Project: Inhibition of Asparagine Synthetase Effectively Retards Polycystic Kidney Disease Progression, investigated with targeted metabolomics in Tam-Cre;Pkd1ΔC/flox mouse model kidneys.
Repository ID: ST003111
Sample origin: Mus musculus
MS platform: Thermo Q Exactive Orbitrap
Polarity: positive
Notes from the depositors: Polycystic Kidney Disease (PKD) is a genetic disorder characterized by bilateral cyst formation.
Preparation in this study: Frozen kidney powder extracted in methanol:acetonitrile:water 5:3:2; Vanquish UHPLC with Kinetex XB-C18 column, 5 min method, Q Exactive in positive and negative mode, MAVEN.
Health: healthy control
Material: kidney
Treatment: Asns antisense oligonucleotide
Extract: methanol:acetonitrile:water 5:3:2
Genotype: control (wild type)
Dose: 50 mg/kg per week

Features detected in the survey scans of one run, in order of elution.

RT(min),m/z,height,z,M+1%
1.81,276.126,1.2e6,-,-
1.81,564.359,1.0e6,1,26
1.81,276.114,3.2e5,-,-
1.81,569.314,2.6e5,-,-
1.81,547.333,2.5e5,-,-
1.81,534.312,1.4e5,-,-
1.81,313.155,1.2e5,-,-
1.81,318.181,1.2e5,-,-
1.81,122.027,7.3e4,-,-
1.81,180.138,5.8e4,-,-
1.82,99.513,1.5e6,-,-
1.82,114.091,1.1e6,1,7
1.82,608.386,8.2e5,1,32
1.82,652.412,5.5e5,-,-
1.82,318.196,3.5e5,-,-
1.82,359.713,3.3e5,-,-
1.82,316.212,2.9e5,-,-
1.82,326.709,2.2e5,-,-
1.82,613.341,2.2e5,-,-
1.82,160.097,2.0e5,-,-
1.82,335.223,1.8e5,-,-
1.82,195.088,1.0e5,-,-
1.82,759.306,9.2e4,-,-
1.82,854.094,7.9e4,-,-
1.82,243.134,6.6e4,-,-
1.82,254.102,5.9e4,-,-
1.82,183.986,5.8e4,-,-
1.82,257.099,5.5e4,-,-
1.82,260.186,1.7e6,1,14
1.82,379.249,5.3e5,2,40
1.82,357.236,5.0e5,2,34
1.82,401.262,4.7e5,-,-
1.82,370.735,4.5e5,-,-
1.82,362.222,4.0e5,-,-
1.82,340.209,3.9e5,-,-
1.82,348.722,3.8e5,-,-
1.82,225.160,3.7e5,1,16
1.82,102.034,3.6e5,-,-
1.82,381.726,3.2e5,-,-
1.82,696.438,3.0e5,-,-
1.82,304.212,2.9e5,-,-
1.82,258.116,2.2e5,-,-
1.82,275.106,1.7e5,-,-
1.82,189.148,1.1e5,-,-
1.82,853.968,8.8e4,-,-
1.82,269.175,8.3e4,-,-
1.82,480.201,7.6e4,-,-
1.82,759.195,5.7e4,3,69
1.83,423.275,5.1e5,2,37
1.83,215.125,5.0e5,-,-
1.83,99.014,4.6e5,-,-
1.83,445.288,4.2e5,-,-
1.83,392.749,4.1e5,2,40
1.83,384.235,3.3e5,-,-
1.83,414.762,2.9e5,2,57
1.83,403.739,2.7e5,-,-
1.83,406.248,2.6e5,-,-
1.83,425.753,2.1e5,-,-
1.83,278.142,1.9e5,-,-
1.83,428.261,1.8e5,-,-
1.83,231.123,1.3e5,-,-
1.83,216.196,1.3e5,-,-
1.83,239.175,1.2e5,-,-
1.83,271.115,1.0e5,-,-
1.83,372.238,1.0e5,-,-
1.83,159.084,6.7e4,-,-
1.83,220.137,5.9e5,-,-
1.83,259.202,3.9e5,-,-
1.83,467.301,3.1e5,-,-
1.83,489.314,2.4e5,-,-
1.83,90.008,2.3e5,-,-
1.83,171.138,2.0e5,-,-
1.83,203.110,2.0e5,-,-
1.83,458.788,1.7e5,-,-
1.83,446.196,1.5e5,-,-
1.83,434.195,1.4e5,-,-
1.83,469.779,1.4e5,-,-
1.83,491.792,1.4e5,-,-
1.83,502.815,1.3e5,-,-
1.83,437.276,1.2e5,-,-
1.83,341.973,1.1e5,-,-
1.83,193.143,1.0e5,-,-
1.83,185.117,9.0e4,-,-
1.83,162.076,7.4e4,-,-
1.83,165.091,7.3e4,-,-
1.83,681.235,6.5e4,-,-
1.83,332.243,6.3e4,-,-
1.84,272.131,1.2e6,1,12
1.84,170.118,3.0e5,-,-
1.84,333.148,2.9e5,-,-
1.84,295.122,2.8e5,-,-
1.84,533.341,2.4e5,-,-
1.84,555.354,2.0e5,-,-
1.84,202.090,1.9e5,-,-
1.84,149.023,1.8e5,-,-
1.84,459.257,1.8e5,-,-
1.84,798.957,1.4e5,-,-
1.84,188.128,1.4e5,-,-
1.84,560.341,1.0e5,-,-
1.84,207.670,9.4e4,-,-
